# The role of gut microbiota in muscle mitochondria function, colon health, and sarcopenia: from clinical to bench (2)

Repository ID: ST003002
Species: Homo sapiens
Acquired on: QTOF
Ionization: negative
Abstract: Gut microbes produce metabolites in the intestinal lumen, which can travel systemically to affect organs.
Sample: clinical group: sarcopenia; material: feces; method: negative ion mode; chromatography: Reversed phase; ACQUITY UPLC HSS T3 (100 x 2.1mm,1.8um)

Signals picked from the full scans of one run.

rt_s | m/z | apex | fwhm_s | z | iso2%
549 | 211.170 | 3.2e2 | 5 | - | -
549 | 195.932 | 2.5e2 | 4 | - | -
550 | 119.947 | 4.4e2 | 22 | - | -
551 | 154.942 | 3.3e2 | 4 | - | -
551 | 198.907 | 3.1e2 | 7 | - | -
552 | 59.015 | 6.6e2 | 83 | - | -
552 | 239.066 | 3.1e2 | 4 | - | -
554 | 160.935 | 3.3e2 | 2 | - | -
555 | 466.294 | 4.9e2 | 3 | - | -
555 | 482.250 | 3.3e2 | 7 | - | -
556 | 146.966 | 1.4e3 | 120 | - | -
556 | 269.213 | 3.3e2 | 2 | - | -
557 | 82.954 | 3.5e2 | 18 | - | -
558 | 462.297 | 5.7e2 | 5 | - | -
559 | 160.935 | 3.6e2 | 7 | - | -
560 | 786.841 | 2.5e2 | 2 | - | -
561 | 154.943 | 3.4e2 | 4 | - | -
561 | 568.360 | 1.3e3 | 4 | - | -
561 | 544.315 | 6.1e2 | 5 | - | -
562 | 571.334 | 1.0e3 | 5 | 1 | -
562 | 626.274 | 7.0e2 | 4 | 1 | -
562 | 159.939 | 4.4e2 | 75 | - | -
562 | 218.876 | 3.1e2 | 4 | - | -
563 | 569.364 | 4.0e2 | 4 | - | -
564 | 101.002 | 5.2e2 | 93 | - | -
565 | 860.548 | 6.4e2 | 3 | - | -
565 | 269.212 | 4.0e2 | 4 | - | -
565 | 797.553 | 9.1e2 | 3 | 1 | -
565 | 833.530 | 6.2e2 | 3 | - | -
565 | 915.490 | 4.4e2 | 3 | - | -
567 | 199.171 | 2.9e2 | 2 | - | -
567 | 119.947 | 3.5e2 | 18 | - | -
568 | 295.228 | 3.2e2 | 2 | - | -
569 | 143.991 | 2.6e2 | 5 | - | -
569 | 256.844 | 2.8e2 | 3 | - | -
570 | 216.881 | 3.2e2 | 8 | - | -
571 | 101.925 | 4.4e2 | 61 | - | -
572 | 164.837 | 3.3e2 | 3 | - | -
572 | 612.893 | 3.6e2 | 9 | - | -
574 | 199.170 | 1.4e3 | 3 | - | -
574 | 194.989 | 3.0e2 | 3 | - | -
575 | 213.186 | 1.3e3 | 31 | - | -
575 | 97.931 | 5.6e2 | 119 | - | -
576 | 269.211 | 3.2e2 | 11 | - | -
578 | 271.227 | 8.3e2 | 40 | - | -
578 | 334.162 | 5.9e2 | 3 | - | -
578 | 295.227 | 1.0e3 | 4 | - | -
578 | 331.188 | 8.4e2 | 3 | - | -
580 | 199.850 | 3.7e2 | 30 | - | -
580 | 256.845 | 3.3e2 | 6 | - | -
581 | 248.902 | 2.7e2 | 4 | - | -
582 | 201.906 | 8.0e2 | 57 | - | -
582 | 82.954 | 3.0e2 | 11 | - | -
582 | 786.839 | 2.3e2 | 4 | - | -
583 | 380.318 | 2.7e2 | 2 | - | -
584 | 379.314 | 7.4e2 | 3 | - | -
584 | 154.945 | 4.0e2 | 3 | - | -
584 | 983.989 | 3.2e2 | 18 | - | -
585 | 411.266 | 1.5e3 | 4 | 1 | -
585 | 751.584 | 8.8e2 | 2 | - | -
585 | 103.977 | 8.4e2 | 67 | - | -
585 | 250.144 | 3.8e2 | 2 | - | -
586 | 457.292 | 5.0e2 | 3 | - | -
586 | 236.816 | 4.0e2 | 25 | - | -
588 | 295.263 | 8.7e2 | 13 | - | -
588 | 174.966 | 2.9e2 | 7 | - | -
588 | 59.015 | 3.5e2 | 2 | - | -
590 | 480.307 | 8.1e2 | 4 | - | -
591 | 381.261 | 1.4e3 | 4 | - | -
591 | 357.216 | 7.2e2 | 4 | - | -
591 | 621.504 | 5.5e2 | 2 | - | -
591 | 435.233 | 3.9e2 | 3 | - | -
592 | 197.962 | 5.4e2 | 95 | - | -
592 | 983.988 | 3.2e2 | 7 | - | -
592 | 138.019 | 3.0e2 | 5 | - | -
595 | 119.947 | 2.7e2 | 4 | - | -
596 | 358.250 | 4.8e2 | 2 | - | -
596 | 382.295 | 5.5e2 | 3 | - | -
598 | 59.015 | 4.1e2 | 9 | - | -
598 | 213.186 | 8.8e2 | 4 | - | -
598 | 582.375 | 4.1e2 | 4 | - | -
599 | 585.350 | 7.3e2 | 7 | - | -
599 | 174.966 | 3.0e2 | 10 | - | -
599 | 227.201 | 6.8e2 | 21 | - | -
599 | 640.290 | 4.7e2 | 6 | - | -
599 | 245.895 | 2.6e2 | 4 | - | -
601 | 469.911 | 2.5e2 | 3 | - | -
601 | 101.002 | 3.5e2 | 4 | - | -
602 | 265.147 | 8.2e2 | 8 | - | -
603 | 471.346 | 6.3e2 | 3 | - | -
604 | 256.845 | 3.0e2 | 3 | - | -
605 | 297.152 | 4.2e2 | 10 | - | -
605 | 114.990 | 3.4e2 | 12 | - | -
606 | 155.865 | 1.0e3 | 7 | - | -
606 | 983.990 | 3.4e2 | 10 | - | -
606 | 786.838 | 2.8e2 | 10 | - | -
607 | 209.949 | 4.0e2 | 7 | - | -
607 | 153.868 | 1.4e3 | 8 | - | -
607 | 494.330 | 3.9e2 | 4 | - | -
608 | 254.793 | 2.6e2 | 2 | - | -
610 | 271.227 | 6.0e2 | 3 | - | -
611 | 256.845 | 3.3e2 | 4 | - | -
613 | 464.311 | 3.5e2 | 2 | - | -
613 | 174.967 | 2.9e2 | 3 | - | -
614 | 251.200 | 5.2e2 | 3 | - | -
615 | 255.790 | 8.0e2 | 11 | - | -
616 | 253.793 | 1.1e3 | 9 | - | -
617 | 217.853 | 3.3e2 | 8 | - | -
618 | 256.846 | 4.0e2 | 3 | - | -
618 | 190.944 | 2.4e2 | 3 | - | -
619 | 212.910 | 5.5e2 | 127 | - | -
622 | 216.853 | 1.2e3 | 42 | - | -
624 | 59.015 | 4.7e2 | 3 | - | -
625 | 301.216 | 4.0e2 | 2 | - | -
628 | 235.820 | 4.0e2 | 8 | - | -
630 | 199.850 | 4.5e2 | 40 | - | -
630 | 217.854 | 3.1e2 | 13 | - | -
633 | 389.245 | 4.8e2 | 3 | - | -
633 | 284.267 | 3.6e2 | 6 | - | -
633 | 413.290 | 3.4e2 | 2 | - | -
634 | 114.990 | 3.8e2 | 23 | - | -
635 | 236.816 | 6.6e2 | 17 | - | -
635 | 112.939 | 2.9e2 | 2 | - | -
637 | 227.201 | 6.3e2 | 3 | - | -
639 | 249.963 | 3.0e2 | 10 | - | -
640 | 360.267 | 3.1e2 | 2 | - | -
643 | 599.365 | 8.9e2 | 14 | - | -
644 | 654.305 | 2.9e2 | 7 | - | -
649 | 253.216 | 8.7e2 | 4 | - | -
651 | 138.890 | 2.6e2 | 7 | - | -
653 | 311.168 | 8.6e2 | 18 | - | -
653 | 253.793 | 7.5e2 | 8 | - | -
653 | 255.790 | 4.6e2 | 8 | - | -
653 | 155.865 | 3.7e2 | 9 | - | -
654 | 393.892 | 1.4e3 | 184 | - | -
655 | 303.232 | 4.3e2 | 2 | - | -
657 | 241.217 | 7.5e2 | 3 | - | -
660 | 482.300 | 4.1e2 | 19 | - | -
661 | 162.913 | 7.3e2 | 29 | - | -
662 | 84.939 | 3.9e2 | 7 | - | -
663 | 365.245 | 9.1e2 | 3 | - | -
663 | 391.260 | 5.1e2 | 2 | - | -
663 | 156.944 | 8.2e2 | 5 | - | -
663 | 235.819 | 4.7e2 | 19 | - | -
663 | 113.926 | 4.5e2 | 36 | - | -
664 | 236.816 | 6.9e2 | 28 | - | -
664 | 138.890 | 5.6e2 | 7 | - | -
664 | 258.863 | 5.0e2 | 24 | - | -
664 | 159.919 | 3.6e2 | 11 | - | -
664 | 786.839 | 3.6e2 | 20 | - | -
665 | 529.866 | 6.0e2 | 163 | - | -
666 | 634.888 | 6.2e2 | 135 | - | -
666 | 199.850 | 5.2e2 | 29 | - | -
670 | 316.778 | 3.1e2 | 4 | - | -
671 | 481.297 | 1.4e3 | 21 | - | -
671 | 114.990 | 3.3e2 | 3 | - | -
674 | 255.791 | 4.5e2 | 15 | - | -
676 | 1036.991 | 6.7e2 | 290 | - | -
676 | 469.911 | 2.7e2 | 7 | - | -
676 | 174.967 | 3.6e2 | 20 | - | -
677 | 79.958 | 2.8e2 | 5 | - | -
677 | 155.865 | 5.9e2 | 8 | - | -
677 | 305.247 | 4.6e2 | 3 | - | -
678 | 153.868 | 7.4e2 | 9 | - | -
678 | 114.990 | 3.4e2 | 4 | - | -
679 | 983.989 | 4.0e2 | 75 | - | -
679 | 190.944 | 2.6e2 | 4 | - | -
680 | 612.893 | 4.1e2 | 123 | - | -
680 | 216.853 | 3.3e2 | 5 | - | -
682 | 284.931 | 7.2e2 | 89 | - | -
683 | 325.183 | 8.3e2 | 24 | - | -
683 | 339.199 | 6.0e2 | 17 | - | -
683 | 146.966 | 4.2e2 | 12 | - | -
685 | 60.988 | 6.0e2 | 178 | - | -
688 | 466.305 | 5.8e2 | 32 | - | -
688 | 162.913 | 3.4e2 | 8 | - | -
691 | 299.906 | 2.9e2 | 7 | - | -
691 | 268.953 | 9.0e2 | 175 | - | -
692 | 364.938 | 8.0e2 | 144 | - | -
692 | 174.967 | 3.8e2 | 22 | - | -
693 | 236.816 | 2.9e2 | 5 | - | -
693 | 156.944 | 4.7e2 | 27 | - | -
693 | 159.919 | 3.0e2 | 3 | - | -
694 | 132.900 | 1.2e3 | 7 | - | -
694 | 155.865 | 2.9e2 | 4 | - | -
695 | 79.958 | 2.9e2 | 5 | - | -
696 | 469.912 | 3.0e2 | 6 | - | -
697 | 103.977 | 2.8e2 | 5 | - | -
697 | 628.870 | 2.7e2 | 3 | - | -
697 | 955.967 | 2.7e2 | 4 | - | -
698 | 311.167 | 2.7e2 | 4 | - | -
699 | 363.941 | 9.4e2 | 130 | - | -
701 | 786.839 | 2.4e2 | 4 | - | -
703 | 160.938 | 3.5e2 | 11 | - | -
703 | 983.989 | 3.0e2 | 18 | - | -
703 | 258.864 | 3.0e2 | 3 | - | -
704 | 381.172 | 3.0e2 | 3 | - | -
704 | 282.251 | 5.3e2 | 13 | - | -
706 | 499.915 | 6.2e2 | 156 | - | -
710 | 469.910 | 2.7e2 | 7 | - | -
